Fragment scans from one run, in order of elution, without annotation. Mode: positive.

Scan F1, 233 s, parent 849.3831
mz:120.073 int:1124
mz:129.095 int:968
mz:147.069 int:796
mz:166.077 int:450
mz:187.097 int:530
mz:197.116 int:630
mz:226.107 int:650
mz:244.117 int:3803
mz:245.119 int:543
mz:263.126 int:681
mz:324.135 int:704
mz:341.164 int:9999
mz:342.167 int:1889
mz:474.183 int:1213
mz:488.225 int:553
mz:530.747 int:632
mz:684.308 int:1488
mz:685.304 int:799

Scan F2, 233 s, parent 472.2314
mz:116.062 int:1045
mz:120.075 int:2134
mz:129.097 int:1139
mz:136.065 int:1302
mz:155.110 int:1354
mz:156.073 int:1448
mz:169.125 int:2313
mz:181.133 int:1011
mz:183.139 int:1714
mz:213.113 int:1791
mz:226.113 int:1020
mz:229.141 int:1371
mz:235.106 int:1054
mz:263.125 int:1756
mz:311.060 int:1028
mz:421.234 int:1200
mz:469.210 int:1139
mz:472.230 int:9999

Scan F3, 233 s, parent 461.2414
mz:86.092 int:6703
mz:102.050 int:4062
mz:110.066 int:3386
mz:120.075 int:9999
mz:121.076 int:3838
mz:129.097 int:4221
mz:136.069 int:3047
mz:159.083 int:4018
mz:171.070 int:4807
mz:177.102 int:3274
mz:197.120 int:3859
mz:206.147 int:4560
mz:299.075 int:3454
mz:312.179 int:4379
mz:348.171 int:3972
mz:437.185 int:3274
mz:445.184 int:3227
mz:456.154 int:3340

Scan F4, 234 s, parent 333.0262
mz:103.041 int:1045
mz:121.092 int:804
mz:145.001 int:1055
mz:147.019 int:1462
mz:169.059 int:825
mz:177.032 int:1139
mz:192.059 int:1097
mz:197.112 int:1139
mz:221.040 int:1014
mz:233.043 int:2895
mz:240.081 int:1097
mz:248.083 int:1526
mz:251.051 int:940
mz:287.141 int:815
mz:306.044 int:815
mz:311.048 int:1066
mz:331.172 int:2278
mz:333.023 int:9999

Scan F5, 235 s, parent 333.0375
mz:72.931 int:965
mz:87.097 int:1069
mz:108.037 int:1564
mz:120.069 int:1379
mz:121.066 int:1149
mz:121.094 int:1115
mz:127.077 int:1252
mz:141.091 int:977
mz:142.111 int:1322
mz:156.068 int:1184
mz:162.085 int:1092
mz:177.037 int:1230
mz:188.125 int:1897
mz:206.074 int:1586
mz:233.090 int:1678
mz:234.132 int:1092
mz:331.179 int:1390
mz:333.037 int:9999

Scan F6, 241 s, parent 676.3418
mz:104.052 int:975
mz:115.085 int:793
mz:120.081 int:1770
mz:129.101 int:1409
mz:166.087 int:1117
mz:169.133 int:1146
mz:181.096 int:1225
mz:189.085 int:981
mz:201.107 int:908
mz:209.092 int:847
mz:213.123 int:973
mz:217.134 int:1350
mz:226.155 int:2143
mz:245.129 int:1146
mz:263.139 int:9999
mz:264.142 int:1808
mz:326.172 int:1214
mz:376.167 int:1433

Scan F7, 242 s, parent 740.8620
mz:120.080 int:1143
mz:129.102 int:1299
mz:166.087 int:1767
mz:185.093 int:1310
mz:209.092 int:825
mz:217.134 int:3120
mz:218.137 int:735
mz:226.155 int:3083
mz:233.096 int:2367
mz:234.098 int:682
mz:245.127 int:1527
mz:261.090 int:1297
mz:263.139 int:9999
mz:264.143 int:1830
mz:326.172 int:737
mz:351.202 int:1027
mz:389.218 int:669
mz:714.382 int:1153

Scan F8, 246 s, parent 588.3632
mz:86.094 int:1074
mz:120.078 int:3506
mz:183.146 int:6459
mz:199.176 int:1472
mz:211.140 int:6093
mz:212.144 int:1132
mz:217.130 int:7182
mz:218.133 int:1208
mz:231.166 int:2041
mz:245.124 int:9999
mz:246.128 int:1953
mz:324.222 int:2131
mz:358.205 int:5126
mz:359.207 int:1500
mz:441.297 int:1830
mz:443.291 int:1069
mz:471.285 int:2001
mz:588.362 int:2502

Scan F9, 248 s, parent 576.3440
mz:86.095 int:4016
mz:120.079 int:3493
mz:127.084 int:3447
mz:155.080 int:7397
mz:169.132 int:3725
mz:183.147 int:7587
mz:211.143 int:6161
mz:231.167 int:6108
mz:245.126 int:3325
mz:263.137 int:4038
mz:342.200 int:7206
mz:390.722 int:5449
mz:391.227 int:4304
mz:404.720 int:9999
mz:405.224 int:5995
mz:410.246 int:4226
mz:447.266 int:3571
mz:563.908 int:3447

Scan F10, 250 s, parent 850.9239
mz:115.088 int:954
mz:181.102 int:1539
mz:209.098 int:1659
mz:226.124 int:1040
mz:244.134 int:831
mz:341.189 int:1595
mz:434.212 int:965
mz:663.827 int:1373
mz:664.326 int:993
mz:826.400 int:745
mz:828.914 int:1053
mz:839.401 int:737
mz:842.406 int:739
mz:847.915 int:4743
mz:848.416 int:5756
mz:848.916 int:4497
mz:849.416 int:2822
mz:850.926 int:9999

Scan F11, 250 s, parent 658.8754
mz:86.098 int:1418
mz:129.104 int:2225
mz:136.077 int:2035
mz:159.095 int:1204
mz:169.139 int:1339
mz:183.153 int:7626
mz:199.110 int:1204
mz:211.148 int:3540
mz:245.119 int:4292
mz:263.144 int:8666
mz:264.144 int:3000
mz:294.184 int:1210
mz:360.197 int:9999
mz:361.200 int:3337
mz:382.182 int:1833
mz:397.251 int:1204
mz:427.278 int:1100
mz:658.875 int:1070

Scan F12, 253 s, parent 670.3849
mz:120.082 int:991
mz:129.106 int:645
mz:136.076 int:670
mz:155.088 int:724
mz:169.136 int:790
mz:171.117 int:867
mz:181.104 int:600
mz:199.148 int:1073
mz:209.101 int:761
mz:226.123 int:637
mz:244.135 int:1040
mz:245.121 int:966
mz:259.097 int:600
mz:263.143 int:703
mz:299.190 int:670
mz:360.196 int:695
mz:667.348 int:790
mz:670.388 int:9999

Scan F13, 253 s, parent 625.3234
mz:331.961 int:464
mz:393.980 int:434
mz:455.996 int:418
mz:477.999 int:790
mz:540.016 int:2005
mz:541.020 int:509
mz:558.027 int:501
mz:622.040 int:9999
mz:623.043 int:4274

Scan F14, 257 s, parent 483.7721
mz:140.072 int:2065
mz:169.135 int:9652
mz:170.138 int:1318
mz:185.093 int:1459
mz:197.131 int:9999
mz:263.141 int:9057
mz:264.143 int:1908
mz:292.132 int:1620
mz:294.183 int:1291
mz:296.199 int:7050
mz:297.202 int:1387
mz:310.142 int:2697
mz:360.194 int:4204
mz:367.270 int:1171
mz:381.215 int:2314
mz:393.251 int:1748
mz:395.268 int:3227
mz:409.210 int:2671

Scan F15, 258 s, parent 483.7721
mz:120.082 int:1554
mz:140.072 int:2158
mz:169.135 int:9999
mz:171.149 int:1122
mz:185.094 int:1617
mz:197.130 int:9911
mz:263.142 int:9330
mz:264.143 int:2170
mz:266.114 int:1245
mz:292.130 int:1324
mz:296.200 int:7524
mz:310.141 int:2456
mz:360.195 int:4589
mz:361.197 int:1229
mz:381.216 int:1943
mz:393.251 int:1637
mz:395.269 int:2981
mz:409.211 int:2993

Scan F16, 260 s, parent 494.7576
mz:120.080 int:5483
mz:159.092 int:2553
mz:169.136 int:9999
mz:188.069 int:3508
mz:195.111 int:3471
mz:197.129 int:3938
mz:198.131 int:2392
mz:235.108 int:2932
mz:263.139 int:2751
mz:268.207 int:2409
mz:285.123 int:4065
mz:310.142 int:6386
mz:360.194 int:2968
mz:382.171 int:6078
mz:383.175 int:3418
mz:409.207 int:3686
mz:433.242 int:3452
mz:481.241 int:2734

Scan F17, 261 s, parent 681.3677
mz:86.095 int:3217
mz:120.081 int:2544
mz:129.102 int:6371
mz:159.095 int:1450
mz:170.061 int:1743
mz:183.149 int:7455
mz:189.085 int:1628
mz:203.118 int:1501
mz:211.147 int:1692
mz:217.082 int:1769
mz:229.155 int:9999
mz:230.158 int:1539
mz:233.132 int:1640
mz:245.128 int:1769
mz:262.107 int:1501
mz:324.230 int:1590
mz:342.177 int:1590
mz:441.301 int:2824

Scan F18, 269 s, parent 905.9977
mz:84.080 int:998
mz:120.083 int:1061
mz:126.058 int:1198
mz:129.100 int:1252
mz:169.133 int:1833
mz:185.158 int:1034
mz:189.088 int:1842
mz:263.140 int:2386
mz:318.154 int:934
mz:325.148 int:1180
mz:437.199 int:1007
mz:522.296 int:934
mz:550.289 int:1134
mz:752.883 int:934
mz:803.951 int:1125
mz:831.889 int:998
mz:904.451 int:1007
mz:905.994 int:9999

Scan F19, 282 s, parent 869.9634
mz:129.102 int:354
mz:169.135 int:348
mz:231.170 int:508
mz:338.134 int:480
mz:592.962 int:306
mz:593.294 int:544
mz:595.824 int:322
mz:740.890 int:373
mz:741.390 int:380
mz:750.421 int:510
mz:797.934 int:315
mz:811.411 int:446
mz:811.911 int:549
mz:820.925 int:672
mz:861.453 int:688
mz:861.962 int:748
mz:862.455 int:343
mz:869.964 int:9999

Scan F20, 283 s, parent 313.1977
mz:92.057 int:1092
mz:109.102 int:1185
mz:141.076 int:1131
mz:143.069 int:1198
mz:144.081 int:3381
mz:145.085 int:1798
mz:154.064 int:2903
mz:166.139 int:1345
mz:182.062 int:4567
mz:183.066 int:1731
mz:183.092 int:1611
mz:184.093 int:1531
mz:195.027 int:1704
mz:199.084 int:1211
mz:270.226 int:1119
mz:271.153 int:3647
mz:295.116 int:1505
mz:313.196 int:9999

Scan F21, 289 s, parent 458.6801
mz:130.050 int:4467
mz:136.059 int:2051
mz:162.021 int:2783
mz:169.130 int:2179
mz:179.049 int:1904
mz:215.106 int:1813
mz:233.130 int:1959
mz:234.115 int:4560
mz:245.120 int:3608
mz:254.128 int:2014
mz:259.184 int:2106
mz:264.128 int:4963
mz:265.135 int:2435
mz:266.121 int:2856
mz:275.128 int:4321
mz:287.128 int:2856
mz:305.139 int:9999
mz:456.247 int:2289

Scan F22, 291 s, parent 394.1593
mz:144.012 int:1250
mz:162.022 int:1239
mz:179.048 int:2209
mz:215.108 int:2315
mz:222.113 int:1233
mz:234.115 int:1836
mz:235.121 int:2807
mz:236.113 int:2890
mz:245.118 int:7377
mz:252.127 int:2856
mz:257.116 int:1712
mz:264.126 int:2964
mz:265.137 int:948
mz:266.123 int:2656
mz:275.128 int:9999
mz:287.128 int:2634
mz:305.140 int:5414
mz:306.140 int:1149

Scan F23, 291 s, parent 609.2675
mz:120.079 int:2634
mz:129.101 int:4902
mz:133.085 int:9999
mz:144.077 int:2661
mz:166.091 int:3964
mz:174.071 int:2512
mz:177.112 int:2807
mz:188.103 int:3300
mz:199.095 int:2488
mz:218.097 int:2881
mz:233.069 int:3127
mz:251.084 int:6059
mz:257.120 int:3054
mz:259.082 int:2463
mz:277.095 int:3349
mz:284.138 int:2413
mz:321.123 int:2512
mz:565.324 int:2561

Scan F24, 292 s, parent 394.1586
mz:144.088 int:1548
mz:162.021 int:1420
mz:215.107 int:2702
mz:222.111 int:1548
mz:234.117 int:1963
mz:235.121 int:1716
mz:236.113 int:1420
mz:243.120 int:1213
mz:245.120 int:6015
mz:252.127 int:2209
mz:254.126 int:2396
mz:264.127 int:2968
mz:265.132 int:1647
mz:266.123 int:5522
mz:275.128 int:9999
mz:276.126 int:1953
mz:305.140 int:4299
mz:306.143 int:1538

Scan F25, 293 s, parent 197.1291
mz:91.053 int:2373
mz:107.048 int:1286
mz:108.070 int:2355
mz:118.948 int:1177
mz:123.083 int:1305
mz:124.991 int:1322
mz:128.063 int:1160
mz:132.104 int:1286
mz:138.951 int:2102
mz:144.043 int:2771
mz:154.075 int:1648
mz:156.963 int:4655
mz:159.049 int:1214
mz:169.131 int:1594
mz:170.025 int:1576
mz:174.972 int:9999
mz:175.985 int:1848
mz:176.975 int:1557

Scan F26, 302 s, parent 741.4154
mz:128.068 int:1076
mz:173.124 int:738
mz:185.168 int:942
mz:186.121 int:731
mz:189.084 int:1020
mz:212.154 int:1090
mz:227.121 int:1301
mz:231.169 int:1020
mz:255.112 int:3396
mz:256.118 int:851
mz:283.109 int:9999
mz:284.111 int:1413
mz:380.160 int:7255
mz:381.164 int:1864
mz:465.254 int:992
mz:466.249 int:879
mz:493.246 int:1983
mz:494.214 int:935

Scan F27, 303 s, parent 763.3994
mz:84.046 int:2529
mz:84.079 int:3178
mz:102.065 int:2413
mz:120.079 int:3921
mz:129.100 int:3503
mz:166.093 int:4802
mz:186.124 int:2436
mz:215.140 int:3061
mz:269.070 int:2228
mz:280.977 int:1949
mz:370.182 int:2042
mz:455.683 int:2228
mz:463.292 int:2204
mz:483.238 int:2181
mz:610.337 int:2228
mz:638.276 int:1926
mz:664.329 int:2715
mz:763.396 int:9999

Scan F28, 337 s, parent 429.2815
mz:84.079 int:327
mz:130.086 int:283
mz:133.059 int:338
mz:167.994 int:207
mz:198.103 int:207
mz:201.167 int:199
mz:243.130 int:270
mz:300.885 int:256
mz:303.082 int:199
mz:322.401 int:226
mz:341.901 int:210
mz:350.352 int:204
mz:381.843 int:212
mz:387.232 int:1198
mz:388.237 int:487
mz:407.169 int:199
mz:427.352 int:389
mz:429.282 int:9999

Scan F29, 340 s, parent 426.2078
mz:119.026 int:9999
mz:130.084 int:7519
mz:136.085 int:5561
mz:136.925 int:5712
mz:156.070 int:5414
mz:162.906 int:5263
mz:191.178 int:6391
mz:254.244 int:8344
mz:257.029 int:5561
mz:277.060 int:6391
mz:282.248 int:5414
mz:307.057 int:5263
mz:340.092 int:5336
mz:341.244 int:5712
mz:351.372 int:5336
mz:361.071 int:5561
mz:406.880 int:5790
mz:424.129 int:6464

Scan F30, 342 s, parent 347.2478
mz:87.872 int:954
mz:103.061 int:1001
mz:105.070 int:7240
mz:108.085 int:815
mz:151.047 int:1048
mz:164.014 int:1246
mz:181.081 int:850
mz:183.056 int:1979
mz:186.995 int:885
mz:208.060 int:838
mz:217.047 int:920
mz:234.152 int:908
mz:237.875 int:803
mz:241.170 int:1001
mz:243.191 int:1897
mz:322.829 int:931
mz:345.204 int:966
mz:347.247 int:9999

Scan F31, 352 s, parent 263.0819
mz:140.049 int:2915
mz:141.051 int:470
mz:167.061 int:9999
mz:168.063 int:1407
mz:185.071 int:7387
mz:186.073 int:1213
mz:263.079 int:431

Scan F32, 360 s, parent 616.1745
mz:120.083 int:1311
mz:204.086 int:858
mz:283.137 int:996
mz:294.279 int:1105
mz:333.292 int:908
mz:391.139 int:986
mz:421.215 int:779
mz:441.806 int:818
mz:522.813 int:947
mz:539.101 int:809
mz:540.007 int:848
mz:550.082 int:779
mz:555.176 int:1016
mz:556.160 int:956
mz:557.162 int:4072
mz:558.165 int:1697
mz:614.179 int:986
mz:616.176 int:9999

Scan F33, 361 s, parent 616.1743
mz:84.042 int:406
mz:95.084 int:390
mz:120.083 int:484
mz:138.053 int:829
mz:245.176 int:473
mz:268.933 int:434
mz:347.856 int:456
mz:353.157 int:384
mz:389.106 int:551
mz:431.497 int:390
mz:498.141 int:674
mz:555.164 int:557
mz:557.164 int:3847
mz:558.167 int:2160
mz:559.180 int:512
mz:613.638 int:390
mz:614.172 int:540
mz:616.176 int:9999

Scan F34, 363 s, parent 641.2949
mz:105.985 int:337
mz:136.075 int:302
mz:191.107 int:563
mz:213.137 int:297
mz:220.153 int:333
mz:303.172 int:319
mz:333.283 int:643
mz:338.104 int:319
mz:474.260 int:310
mz:490.796 int:310
mz:542.892 int:302
mz:560.956 int:319
mz:583.248 int:493
mz:597.825 int:302
mz:611.266 int:319
mz:612.254 int:364
mz:622.030 int:328
mz:641.296 int:9999

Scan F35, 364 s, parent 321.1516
mz:200.086 int:3344
mz:207.091 int:3552
mz:209.109 int:4863
mz:215.107 int:9999
mz:216.115 int:4587
mz:222.115 int:5102
mz:223.116 int:4345
mz:228.094 int:3327
mz:234.112 int:4587
mz:236.114 int:4292
mz:245.119 int:7431
mz:246.113 int:3137
mz:253.114 int:4206
mz:254.121 int:3171
mz:261.132 int:3276
mz:275.128 int:7294
mz:276.120 int:4121
mz:291.143 int:8622

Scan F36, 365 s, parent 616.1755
mz:45.056 int:208
mz:299.136 int:232
mz:311.234 int:202
mz:365.835 int:213
mz:405.203 int:227
mz:413.964 int:283
mz:429.241 int:219
mz:450.081 int:211
mz:498.160 int:351
mz:543.144 int:332
mz:549.140 int:219
mz:555.170 int:575
mz:557.162 int:4611
mz:558.167 int:1566
mz:559.165 int:632
mz:613.371 int:270
mz:614.183 int:810
mz:616.176 int:9999

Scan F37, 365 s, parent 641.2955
mz:84.963 int:838
mz:110.032 int:850
mz:113.111 int:838
mz:136.075 int:826
mz:147.091 int:976
mz:299.046 int:884
mz:324.034 int:861
mz:329.031 int:930
mz:337.107 int:918
mz:343.132 int:2009
mz:344.900 int:826
mz:353.197 int:861
mz:396.925 int:953
mz:405.926 int:884
mz:530.916 int:838
mz:602.021 int:1814
mz:630.210 int:976
mz:641.294 int:9999

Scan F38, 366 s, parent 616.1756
mz:136.067 int:277
mz:146.010 int:173
mz:207.845 int:167
mz:239.224 int:157
mz:498.151 int:307
mz:499.148 int:359
mz:543.158 int:161
mz:545.163 int:165
mz:555.170 int:275
mz:557.162 int:3838
mz:558.164 int:2048
mz:559.167 int:508
mz:559.213 int:157
mz:601.142 int:165
mz:602.149 int:167
mz:613.340 int:213
mz:614.177 int:601
mz:616.176 int:9999

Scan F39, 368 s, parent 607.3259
mz:97.025 int:1586
mz:122.027 int:2386
mz:132.008 int:1193
mz:136.062 int:9999
mz:173.093 int:1224
mz:183.120 int:1334
mz:218.048 int:1507
mz:219.033 int:1492
mz:220.043 int:1350
mz:237.063 int:1302
mz:277.109 int:1617
mz:281.921 int:1193
mz:311.203 int:1193
mz:324.255 int:3816
mz:325.244 int:1727
mz:432.010 int:1177
mz:552.948 int:1507
mz:605.305 int:1617

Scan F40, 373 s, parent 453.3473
mz:95.088 int:1046
mz:109.104 int:945
mz:129.108 int:653
mz:130.088 int:680
mz:135.076 int:563
mz:135.120 int:621
mz:145.101 int:595
mz:147.112 int:499
mz:149.136 int:494
mz:173.134 int:998
mz:175.123 int:9999
mz:176.126 int:2087
mz:177.124 int:526
mz:224.174 int:584
mz:261.222 int:547
mz:279.232 int:563
mz:282.277 int:632
mz:405.158 int:573

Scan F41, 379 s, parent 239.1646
mz:87.016 int:1194
mz:93.034 int:1131
mz:105.068 int:1008
mz:109.063 int:1054
mz:111.029 int:1225
mz:126.034 int:2263
mz:126.056 int:1333
mz:129.024 int:1116
mz:139.039 int:1101
mz:141.017 int:1008
mz:153.057 int:1008
mz:159.074 int:1008
mz:170.059 int:1163
mz:176.103 int:1131
mz:177.025 int:1101
mz:203.940 int:1752
mz:204.167 int:1008
mz:239.163 int:9999

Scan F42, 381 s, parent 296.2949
mz:62.008 int:1346
mz:81.038 int:1366
mz:86.058 int:1703
mz:95.087 int:2951
mz:117.000 int:1346
mz:120.091 int:2119
mz:149.097 int:1307
mz:151.074 int:1465
mz:157.072 int:1346
mz:159.124 int:1565
mz:167.132 int:1327
mz:173.082 int:1366
mz:184.962 int:1307
mz:190.107 int:1465
mz:243.935 int:1643
mz:254.282 int:1743
mz:265.097 int:1426
mz:296.294 int:9999

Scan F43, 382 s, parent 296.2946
mz:97.071 int:924
mz:98.985 int:889
mz:109.106 int:900
mz:121.104 int:817
mz:128.050 int:1220
mz:134.050 int:770
mz:145.106 int:806
mz:147.120 int:806
mz:171.014 int:806
mz:177.065 int:770
mz:179.147 int:794
mz:189.146 int:782
mz:197.996 int:794
mz:198.060 int:948
mz:215.109 int:900
mz:241.229 int:924
mz:252.921 int:959
mz:296.293 int:9999

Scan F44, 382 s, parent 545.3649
mz:102.066 int:411
mz:124.077 int:388
mz:130.160 int:371
mz:189.163 int:423
mz:190.878 int:417
mz:295.042 int:457
mz:296.953 int:434
mz:310.383 int:428
mz:373.379 int:371
mz:377.713 int:383
mz:415.061 int:388
mz:423.323 int:468
mz:444.544 int:417
mz:449.301 int:406
mz:503.320 int:1028
mz:507.261 int:697
mz:529.295 int:371
mz:545.365 int:9999

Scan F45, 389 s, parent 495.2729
mz:89.055 int:258
mz:106.951 int:295
mz:126.044 int:269
mz:129.109 int:265
mz:136.059 int:682
mz:143.087 int:265
mz:150.123 int:361
mz:159.064 int:262
mz:190.102 int:313
mz:247.091 int:369
mz:277.095 int:332
mz:330.996 int:269
mz:342.847 int:258
mz:457.021 int:265
mz:481.265 int:258
mz:493.241 int:273
mz:493.345 int:324
mz:495.272 int:9999

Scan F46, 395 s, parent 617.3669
mz:177.116 int:569
mz:291.938 int:663
mz:317.207 int:539
mz:322.314 int:575
mz:331.955 int:575
mz:354.939 int:545
mz:393.964 int:739
mz:413.983 int:903
mz:415.973 int:850
mz:455.986 int:622
mz:475.992 int:645
mz:477.986 int:1495
mz:540.006 int:2141
mz:557.167 int:1911
mz:558.022 int:962
mz:558.165 int:1032
mz:614.860 int:815
mz:617.368 int:9999

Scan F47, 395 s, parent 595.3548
mz:84.079 int:563
mz:110.068 int:597
mz:133.085 int:906
mz:144.074 int:508
mz:147.084 int:693
mz:171.087 int:529
mz:177.109 int:707
mz:197.128 int:563
mz:242.837 int:734
mz:247.141 int:515
mz:322.313 int:892
mz:350.163 int:542
mz:398.745 int:508
mz:437.240 int:618
mz:482.403 int:535
mz:567.292 int:583
mz:593.851 int:831
mz:595.356 int:9999

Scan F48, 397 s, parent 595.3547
mz:87.102 int:1106
mz:102.070 int:1216
mz:107.046 int:1093
mz:133.079 int:1134
mz:135.119 int:1066
mz:152.085 int:984
mz:173.106 int:984
mz:177.125 int:1584
mz:188.095 int:984
mz:203.106 int:1120
mz:322.316 int:1557
mz:372.208 int:1311
mz:464.261 int:1079
mz:526.574 int:1216
mz:535.544 int:1011
mz:582.819 int:1529
mz:593.265 int:970
mz:595.357 int:9999

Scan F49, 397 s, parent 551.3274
mz:114.090 int:1288
mz:141.052 int:1789
mz:153.089 int:1338
mz:189.042 int:1171
mz:196.088 int:1237
mz:203.066 int:1187
mz:211.148 int:1120
mz:215.033 int:1305
mz:228.063 int:1137
mz:315.658 int:1221
mz:331.209 int:1187
mz:339.286 int:1137
mz:411.851 int:1120
mz:431.006 int:1153
mz:479.290 int:1288
mz:482.783 int:1153
mz:549.303 int:1321
mz:551.330 int:9999

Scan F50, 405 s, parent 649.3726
mz:80.055 int:1140
mz:97.027 int:2450
mz:134.029 int:2649
mz:135.031 int:1272
mz:136.062 int:9999
mz:165.093 int:1131
mz:232.063 int:2196
mz:250.072 int:2741
mz:320.291 int:1291
mz:366.299 int:9799
mz:366.346 int:1122
mz:367.300 int:2715
mz:624.702 int:1159
mz:646.325 int:1950
mz:646.399 int:1743
mz:646.828 int:3147
mz:647.325 int:1913
mz:649.364 int:2120

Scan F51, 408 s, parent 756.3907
mz:89.057 int:283
mz:133.086 int:497
mz:166.093 int:251
mz:247.208 int:244
mz:291.227 int:249
mz:690.845 int:267
mz:696.423 int:311
mz:705.420 int:2658
mz:705.922 int:2153
mz:706.421 int:827
mz:706.924 int:488
mz:707.414 int:263
mz:713.907 int:274
mz:753.381 int:746
mz:753.885 int:678
mz:754.383 int:615
mz:754.875 int:263
mz:756.391 int:9999

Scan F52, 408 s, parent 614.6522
mz:102.067 int:1205
mz:133.085 int:935
mz:144.076 int:1115
mz:155.067 int:785
mz:233.068 int:935
mz:247.206 int:1003
mz:277.097 int:759
mz:451.226 int:879
mz:573.340 int:3481
mz:573.843 int:1510
mz:574.848 int:785
mz:580.670 int:4812
mz:581.005 int:3537
mz:581.342 int:2783
mz:581.674 int:1213
mz:612.648 int:857
mz:612.978 int:1510
mz:614.648 int:9999

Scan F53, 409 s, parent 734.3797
mz:247.206 int:271
mz:277.097 int:177
mz:291.230 int:272
mz:407.202 int:190
mz:495.251 int:201
mz:683.408 int:2043
mz:683.910 int:1940
mz:684.416 int:672
mz:684.919 int:485
mz:688.395 int:271
mz:691.385 int:198
mz:731.370 int:577
mz:731.880 int:651
mz:732.052 int:487
mz:732.383 int:420
mz:732.730 int:334
mz:732.872 int:177
mz:734.378 int:9999

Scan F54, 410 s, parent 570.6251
mz:102.068 int:3923
mz:121.064 int:2610
mz:133.085 int:5722
mz:144.074 int:2788
mz:177.112 int:5058
mz:233.071 int:2917
mz:251.083 int:2529
mz:308.218 int:2544
mz:363.171 int:2479
mz:407.209 int:2318
mz:529.319 int:4570
mz:536.644 int:9481
mz:536.979 int:6645
mz:537.311 int:3613
mz:537.995 int:2365
mz:568.611 int:3791
mz:568.957 int:3791
mz:570.624 int:9999

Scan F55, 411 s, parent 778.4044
mz:120.079 int:445
mz:133.085 int:837
mz:136.075 int:521
mz:166.089 int:581
mz:228.142 int:624
mz:247.110 int:684
mz:293.112 int:554
mz:683.431 int:511
mz:712.864 int:525
mz:727.435 int:2710
mz:727.937 int:2496
mz:728.438 int:860
mz:728.941 int:551
mz:775.393 int:631
mz:775.891 int:608
mz:776.393 int:485
mz:776.751 int:455
mz:778.403 int:9999

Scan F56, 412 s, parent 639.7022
mz:89.057 int:438
mz:133.084 int:614
mz:144.076 int:801
mz:147.081 int:390
mz:166.088 int:291
mz:177.110 int:321
mz:199.094 int:300
mz:247.205 int:574
mz:291.228 int:267
mz:363.172 int:315
mz:407.197 int:294
mz:451.226 int:495
mz:495.252 int:542
mz:610.012 int:321
mz:637.362 int:505
mz:637.696 int:343
mz:638.024 int:418
mz:639.700 int:9999

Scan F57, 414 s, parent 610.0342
mz:89.061 int:260
mz:102.069 int:173
mz:121.067 int:236
mz:133.088 int:523
mz:144.079 int:250
mz:147.081 int:171
mz:165.095 int:160
mz:177.117 int:479
mz:188.106 int:164
mz:247.209 int:380
mz:291.237 int:260
mz:407.211 int:322
mz:451.237 int:464
mz:495.263 int:330
mz:539.293 int:197
mz:608.025 int:948
mz:608.359 int:917
mz:610.032 int:9999

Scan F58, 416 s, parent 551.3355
mz:89.062 int:376
mz:102.069 int:335
mz:121.067 int:901
mz:133.088 int:696
mz:144.081 int:252
mz:147.083 int:293
mz:177.116 int:378
mz:189.048 int:224
mz:247.211 int:622
mz:291.239 int:499
mz:375.208 int:291
mz:407.213 int:684
mz:451.240 int:659
mz:495.265 int:401
mz:539.298 int:281
mz:549.324 int:1372
mz:549.660 int:1529
mz:551.333 int:9999

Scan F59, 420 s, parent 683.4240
mz:89.061 int:174
mz:102.069 int:113
mz:121.068 int:226
mz:133.089 int:349
mz:147.083 int:72
mz:165.094 int:69
mz:177.117 int:120
mz:199.097 int:68
mz:247.211 int:245
mz:291.238 int:121
mz:407.212 int:91
mz:419.234 int:92
mz:451.239 int:106
mz:463.260 int:75
mz:495.267 int:77
mz:640.368 int:205
mz:640.868 int:95
mz:683.423 int:9999

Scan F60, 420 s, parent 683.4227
mz:89.061 int:71
mz:102.069 int:60
mz:121.066 int:134
mz:124.082 int:72
mz:133.089 int:220
mz:147.083 int:121
mz:165.094 int:82
mz:177.116 int:139
mz:247.210 int:195
mz:248.216 int:77
mz:291.239 int:132
mz:407.211 int:72
mz:451.238 int:87
mz:617.382 int:90
mz:617.880 int:80
mz:680.412 int:94
mz:680.915 int:124
mz:683.422 int:9999

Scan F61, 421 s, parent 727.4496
mz:102.069 int:143
mz:121.068 int:113
mz:124.082 int:107
mz:133.088 int:323
mz:144.077 int:98
mz:165.093 int:87
mz:177.116 int:156
mz:247.210 int:227
mz:248.215 int:77
mz:291.236 int:212
mz:407.209 int:76
mz:451.238 int:85
mz:452.243 int:78
mz:495.266 int:112
mz:661.409 int:97
mz:661.916 int:81
mz:724.442 int:114
mz:727.449 int:9999

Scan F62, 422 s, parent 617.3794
mz:89.059 int:170
mz:121.066 int:270
mz:133.089 int:217
mz:144.081 int:173
mz:149.101 int:142
mz:177.117 int:126
mz:247.211 int:180
mz:287.149 int:159
mz:291.234 int:157
mz:337.107 int:124
mz:407.210 int:149
mz:451.234 int:186
mz:475.994 int:132
mz:540.011 int:198
mz:614.702 int:221
mz:614.876 int:184
mz:615.375 int:172
mz:617.377 int:9999

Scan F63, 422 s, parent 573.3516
mz:89.060 int:269
mz:121.067 int:323
mz:133.087 int:273
mz:144.070 int:156
mz:147.082 int:112
mz:149.098 int:141
mz:177.115 int:143
mz:233.071 int:175
mz:247.208 int:254
mz:248.212 int:112
mz:251.082 int:124
mz:297.243 int:250
mz:301.146 int:170
mz:407.206 int:281
mz:495.265 int:153
mz:570.334 int:302
mz:570.843 int:236
mz:573.351 int:9999

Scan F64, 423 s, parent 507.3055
mz:89.059 int:590
mz:121.065 int:525
mz:127.038 int:409
mz:133.088 int:456
mz:147.082 int:359
mz:207.056 int:386
mz:233.074 int:444
mz:243.125 int:516
mz:271.158 int:364
mz:291.235 int:485
mz:317.165 int:382
mz:321.119 int:366
mz:419.234 int:357
mz:496.263 int:411
mz:504.302 int:366
mz:504.797 int:380
mz:505.294 int:853
mz:507.311 int:9999

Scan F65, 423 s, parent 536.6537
mz:111.044 int:1121
mz:121.067 int:4085
mz:133.087 int:2215
mz:135.084 int:1578
mz:163.115 int:1623
mz:165.095 int:1194
mz:233.072 int:1349
mz:247.206 int:1258
mz:262.132 int:1413
mz:267.199 int:1103
mz:268.200 int:1185
mz:291.236 int:1339
mz:363.180 int:1058
mz:451.233 int:2307
mz:515.287 int:1659
mz:534.647 int:2361
mz:534.976 int:2160
mz:536.654 int:9999

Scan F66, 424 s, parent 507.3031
mz:111.039 int:322
mz:121.065 int:663
mz:127.039 int:438
mz:155.068 int:352
mz:163.032 int:378
mz:199.096 int:369
mz:233.071 int:330
mz:243.125 int:455
mz:251.081 int:303
mz:277.099 int:511
mz:287.151 int:345
mz:331.173 int:322
mz:375.201 int:558
mz:451.232 int:577
mz:464.253 int:316
mz:504.287 int:406
mz:505.291 int:316
mz:507.307 int:9999

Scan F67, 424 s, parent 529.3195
mz:91.053 int:442
mz:121.068 int:475
mz:133.086 int:716
mz:199.095 int:406
mz:243.118 int:428
mz:277.098 int:331
mz:331.172 int:399
mz:407.210 int:444
mz:419.221 int:388
mz:447.318 int:322
mz:451.225 int:570
mz:466.246 int:317
mz:495.251 int:322
mz:507.289 int:322
mz:526.313 int:418
mz:526.818 int:385
mz:527.311 int:421
mz:529.319 int:9999

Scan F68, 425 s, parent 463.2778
mz:122.066 int:6631
mz:145.019 int:7113
mz:155.072 int:7003
mz:156.078 int:5613
mz:171.063 int:5936
mz:188.066 int:7857
mz:209.129 int:5507
mz:215.092 int:5882
mz:227.126 int:5666
mz:233.072 int:9999
mz:271.151 int:7914
mz:277.100 int:9786
mz:287.147 int:7701
mz:289.152 int:5400
mz:420.230 int:7269
mz:460.271 int:6631
mz:460.769 int:8340
mz:461.270 int:8772

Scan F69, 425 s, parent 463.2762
mz:110.095 int:5707
mz:111.041 int:9999
mz:121.065 int:8939
mz:152.061 int:6767
mz:155.068 int:6159
mz:156.076 int:6970
mz:159.114 int:6818
mz:171.064 int:8279
mz:172.071 int:5251
mz:175.091 int:5251
mz:186.083 int:5301
mz:189.044 int:8031
mz:199.096 int:6412
mz:277.094 int:5859
mz:287.140 int:5606
mz:460.266 int:6514
mz:461.256 int:9492
mz:461.288 int:5050

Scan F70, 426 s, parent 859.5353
mz:133.084 int:244
mz:149.125 int:96
mz:177.109 int:176
mz:185.119 int:96
mz:247.215 int:110
mz:248.223 int:99
mz:257.044 int:119
mz:305.241 int:117
mz:325.948 int:96
mz:727.448 int:150
mz:742.305 int:114
mz:810.848 int:99
mz:822.995 int:117
mz:829.201 int:131
mz:853.528 int:102
mz:856.595 int:103
mz:857.625 int:106
mz:859.536 int:9999

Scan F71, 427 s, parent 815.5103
mz:103.896 int:73
mz:121.060 int:97
mz:133.087 int:90
mz:144.074 int:69
mz:175.099 int:69
mz:177.114 int:123
mz:247.205 int:79
mz:291.235 int:76
mz:305.244 int:74
mz:407.204 int:60
mz:408.220 int:61
mz:683.433 int:254
mz:749.417 int:69
mz:749.461 int:77
mz:778.477 int:82
mz:779.459 int:80
mz:812.571 int:101
mz:815.510 int:9999

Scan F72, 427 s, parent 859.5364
mz:133.088 int:296
mz:237.149 int:161
mz:261.224 int:289
mz:315.037 int:168
mz:391.175 int:161
mz:417.742 int:171
mz:425.198 int:161
mz:455.211 int:161
mz:559.164 int:181
mz:569.107 int:206
mz:659.789 int:173
mz:675.863 int:191
mz:720.424 int:168
mz:727.458 int:306
mz:786.473 int:168
mz:822.495 int:236
mz:823.011 int:183
mz:859.537 int:9999

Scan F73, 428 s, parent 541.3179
mz:88.024 int:1472
mz:121.064 int:1388
mz:133.086 int:1760
mz:144.077 int:2217
mz:155.070 int:1760
mz:163.030 int:1590
mz:171.030 int:1421
mz:233.069 int:3806
mz:339.215 int:1421
mz:407.199 int:4770
mz:419.225 int:2741
mz:451.227 int:1894
mz:451.964 int:1388
mz:495.257 int:2605
mz:524.969 int:1421
mz:538.324 int:1404
mz:539.300 int:3520
mz:541.315 int:9999

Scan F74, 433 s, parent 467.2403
mz:257.081 int:295
mz:409.203 int:490
mz:423.251 int:243
mz:452.215 int:398
mz:464.303 int:4321
mz:465.308 int:2242
mz:467.240 int:9999

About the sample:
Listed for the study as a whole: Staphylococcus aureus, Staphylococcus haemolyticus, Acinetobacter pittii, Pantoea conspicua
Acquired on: maXis
Study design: Bacterial isolates from the International Space Station were extracted with 50% methanol and profiled by C18 LC-MS/MS in positive mode. The study pairs metabolomic data with metagenomes of each isolate. Runs include isolate samples, solvent and resuspension buffer blanks.
Extract: 50% methanol
Material: bacterial isolate extract
Method: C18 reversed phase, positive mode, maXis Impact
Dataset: Metabolome vs Metagenome Project
Keywords: Bacteria, ISS
MassIVE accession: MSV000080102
